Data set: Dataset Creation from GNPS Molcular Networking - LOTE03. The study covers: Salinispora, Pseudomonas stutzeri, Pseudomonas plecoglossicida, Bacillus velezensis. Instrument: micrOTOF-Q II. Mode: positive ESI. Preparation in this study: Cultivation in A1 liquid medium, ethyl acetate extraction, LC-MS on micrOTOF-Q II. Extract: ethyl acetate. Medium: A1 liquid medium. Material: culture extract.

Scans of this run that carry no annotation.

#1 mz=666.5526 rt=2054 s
strong (>30%): 145.1240 289.2240 433.3683 361.2894 311.2813
medium (5-30%): 147.1322 552.3237 608.4358 653.5174 434.3544

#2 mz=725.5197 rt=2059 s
strong (>30%): 341.3370 309.1911
medium (5-30%): 422.8217 297.3662 499.3405 395.3822 483.4064 485.2946 557.3951 711.7981

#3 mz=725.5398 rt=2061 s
strong (>30%): 309.1888 341.3495 297.2940 429.4023 529.3342 385.3830 498.2831 575.5534 276.1444 397.2622

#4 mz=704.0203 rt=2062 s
strong (>30%): 133.0872 441.2845 385.3498 518.3195 642.2487 327.2151 374.3356 279.1935 579.4652 685.5182

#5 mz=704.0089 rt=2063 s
strong (>30%): 353.2198 355.7936 701.5424 274.1654 641.5128 686.5106 385.3694 341.3349 277.1360 413.2579

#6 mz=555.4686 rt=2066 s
strong (>30%): 555.4604
medium (5-30%): 553.5001 552.5780
weak (<5%): 313.2915 553.3420 391.3961 428.3468 367.2545 371.2338 101.0636

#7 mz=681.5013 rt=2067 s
strong (>30%): 341.3223 309.1966 355.7912 327.2049 667.5239 385.3514 333.7892 297.3117 678.4337 535.4255

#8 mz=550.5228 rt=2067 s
strong (>30%): 341.3391 298.3457 533.4569 548.4771 299.3508
medium (5-30%): 324.2659 296.3301 283.3045 475.4265 133.0861

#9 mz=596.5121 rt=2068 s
strong (>30%): 329.3133 594.6140 579.4935 580.4702 405.3288 91.0500 388.3455 330.3041 383.1729 522.4726

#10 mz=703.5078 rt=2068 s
strong (>30%): 341.3446 353.2225 397.2307 295.6899 303.6736 262.1822 355.7726 528.5324 684.5172 430.9078

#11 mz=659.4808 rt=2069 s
strong (>30%): 459.2699 533.4777 341.3189 309.1977 657.5596 642.4885 641.4985 385.3641 371.2376 397.2560

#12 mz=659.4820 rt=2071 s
strong (>30%): 341.3474 459.2868 385.3563 309.1877 657.4502 353.2121 386.3629 377.7911 274.1847 651.4695

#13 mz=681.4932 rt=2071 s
strong (>30%): 341.3293 385.3575 297.3165 303.2392 377.2404 353.1983 265.1645 117.0927 309.1781 679.4979

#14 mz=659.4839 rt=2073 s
strong (>30%): 341.3435 309.1859 385.3662 397.2364 459.2869 353.2243
medium (5-30%): 310.1757 503.2930 371.2410 333.1948

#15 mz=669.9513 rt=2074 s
strong (>30%): 341.3413 325.3152 326.3049 262.1177 95.0944 529.3434 346.2153 573.3765 654.6830 311.3134

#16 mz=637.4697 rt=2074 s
strong (>30%): 355.2587 341.3376 623.4973 385.3542 133.0950 356.2663 622.5938 635.4092 309.1793
medium (5-30%): 397.2521

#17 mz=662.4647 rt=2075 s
strong (>30%): 341.3481 385.3601 353.2077 416.2695 419.2418 660.5122
medium (5-30%): 657.3907 333.1759 652.3848 311.2897

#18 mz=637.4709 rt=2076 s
strong (>30%): 355.2654 341.3421 385.3615 353.2144 342.3440
medium (5-30%): 309.1927 386.3793 635.6376 133.0840 397.2327

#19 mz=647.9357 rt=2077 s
strong (>30%): 645.5643 353.2315 385.3780 569.3060 102.1219 284.1528 357.7759 325.3065 291.2685 327.1543

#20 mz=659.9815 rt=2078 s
strong (>30%): 459.2903 309.1978 397.2474 133.0845 289.1706 533.4796 524.8168 353.2154
medium (5-30%): 318.7028 341.3323

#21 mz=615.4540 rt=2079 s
strong (>30%): 341.3420 415.2452 615.4618 377.2080 416.2507 598.4341 457.3045 469.3852 385.3839 612.4872

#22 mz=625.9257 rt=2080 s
strong (>30%): 325.3041 415.2468 611.4729 133.0991 107.0862 453.3631 435.2099 252.2073 321.2684 371.2418

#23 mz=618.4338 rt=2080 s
strong (>30%): 341.3294 385.3551 133.0871 618.4312 397.2378 529.3180 416.2573 616.5580 303.2425 615.5891

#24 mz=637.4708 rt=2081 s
strong (>30%): 341.3348 355.2608 309.2007 635.4085 491.4386 385.3622
medium (5-30%): 342.3291 133.0790 343.3247 635.6067

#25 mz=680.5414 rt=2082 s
strong (>30%): 678.4880 678.6553 341.3313 349.2857 638.4738 419.2952 327.2166 383.1499 421.3726 133.0766

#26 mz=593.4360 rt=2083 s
strong (>30%): 328.3128 299.2909 579.4584 591.3491 591.5835 311.3044 327.3521 549.4661 337.2942 285.1688

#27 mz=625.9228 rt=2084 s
strong (>30%): 341.3248 623.5068 283.2689 415.4154 415.2272 618.5197 108.0777 385.3603 331.2720 425.3200

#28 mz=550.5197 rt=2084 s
strong (>30%): 341.3438 298.3497 548.5049 283.2945 535.4551
medium (5-30%): 343.3093 534.4874 533.4643 342.3458 401.4159

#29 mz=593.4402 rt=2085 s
strong (>30%): 341.3222 591.5701 327.3511 310.3267 590.5917 416.3055 385.3525 591.3884 593.4416 298.1227

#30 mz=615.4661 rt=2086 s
strong (>30%): 415.2487 309.1882 613.4636 341.3444 612.5095 598.4510 385.3692 371.2233 121.0907 353.1993

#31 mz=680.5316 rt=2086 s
strong (>30%): 680.5235
medium (5-30%): 302.7054 311.2983 663.4636 535.4922 604.3525 333.1938 102.1230 279.1969 678.5316

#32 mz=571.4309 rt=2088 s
strong (>30%): 371.2234 571.4248 553.4461 569.5385 427.2993 372.2241
medium (5-30%): 568.5662 512.5192 305.1393 470.2207

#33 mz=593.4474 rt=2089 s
strong (>30%): 591.5452 310.3075 327.1856 341.3371 591.4376 327.3349 309.1823 311.2921 547.3467 131.0633

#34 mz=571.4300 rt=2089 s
strong (>30%): 571.4282 569.5268 371.2227 133.0724 568.5295 377.2224 508.3210 537.4560
medium (5-30%): 372.2455 385.3615

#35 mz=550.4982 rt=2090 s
strong (>30%): 341.3439 548.4852 298.3419 343.3152 342.3452
medium (5-30%): 286.2859 534.4852 284.3015 299.3520 285.2842

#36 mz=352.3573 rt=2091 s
strong (>30%): 352.3543
medium (5-30%): 270.2769
weak (<5%): 102.0870 271.2980 272.2831 100.1033 114.1370 145.1403 181.1923 350.7039

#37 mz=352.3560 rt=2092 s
strong (>30%): 352.3551
medium (5-30%): 270.2841
weak (<5%): 271.2780 272.2906 279.1735 329.1739 97.0714 102.0851 230.0499 293.2880

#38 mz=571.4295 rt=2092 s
strong (>30%): 371.2273 553.4498 341.3202 333.1815 569.5063 485.2724
medium (5-30%): 568.5320 316.2891 446.3333 428.8184

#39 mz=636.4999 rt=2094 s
strong (>30%): 636.4996
medium (5-30%): 634.4570 633.5671 317.2245 622.6176 386.2757 365.3293 356.7952 325.1306 96.0753

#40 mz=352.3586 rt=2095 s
strong (>30%): 352.3572
medium (5-30%): 270.2752
weak (<5%): 271.2809 88.0678 116.9704 102.0918 272.2852 187.8609 312.3243 311.3133

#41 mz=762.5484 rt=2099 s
strong (>30%): 762.5553
medium (5-30%): 760.1787 311.3193 283.0610 163.0800 302.7356 395.8926 121.0482 633.4171 356.0700

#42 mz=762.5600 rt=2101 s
strong (>30%): 762.5549
medium (5-30%): 521.2791 633.4225 760.5786
weak (<5%): 287.0079 322.8271 273.1828 365.2701 281.2547 565.3340

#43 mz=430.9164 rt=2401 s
strong (>30%): 158.9590 294.9341 301.1308 90.9713
medium (5-30%): 429.2969 311.2895 295.0348 401.1527 302.1348 415.1424

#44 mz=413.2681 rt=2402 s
strong (>30%): 413.2632
medium (5-30%): 301.1385
weak (<5%): 411.3498 302.1345 379.0952 315.1609 330.1901 117.0696 298.1576 371.1833

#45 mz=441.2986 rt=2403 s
strong (>30%): 309.2086 301.1253 326.0410 395.1445 299.1154 316.1537 284.9490 286.9165 358.0705 394.2523

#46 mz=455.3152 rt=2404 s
strong (>30%): 413.2707
medium (5-30%): 371.3201 158.9542 329.9359 414.1922 303.1161 453.3147 283.0431 432.0272 107.0789

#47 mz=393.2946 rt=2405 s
strong (>30%): 393.2934
medium (5-30%): 121.0314 150.0363 111.1461 353.3197 149.0537 93.0635 390.2324 321.1344 323.1784

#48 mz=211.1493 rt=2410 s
strong (>30%): 115.0504
medium (5-30%): 98.0470 114.0901 117.0509 96.0698 104.0552 119.0815 107.0383 122.0937 164.1379

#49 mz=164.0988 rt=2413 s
strong (>30%): 105.0665
medium (5-30%): 103.0439 106.0657 121.0404 91.0635 120.0779
weak (<5%): 104.0483 102.9600 104.9500 111.1144

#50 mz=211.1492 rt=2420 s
strong (>30%): 115.0498 116.0469 98.0583
medium (5-30%): 114.0800 138.1252 140.0519 99.0705 91.0498 130.0980 96.0403

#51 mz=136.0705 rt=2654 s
strong (>30%): 91.0490 92.0367
medium (5-30%): 106.0733 120.0514 95.0365
weak (<5%): 93.0389 119.9377
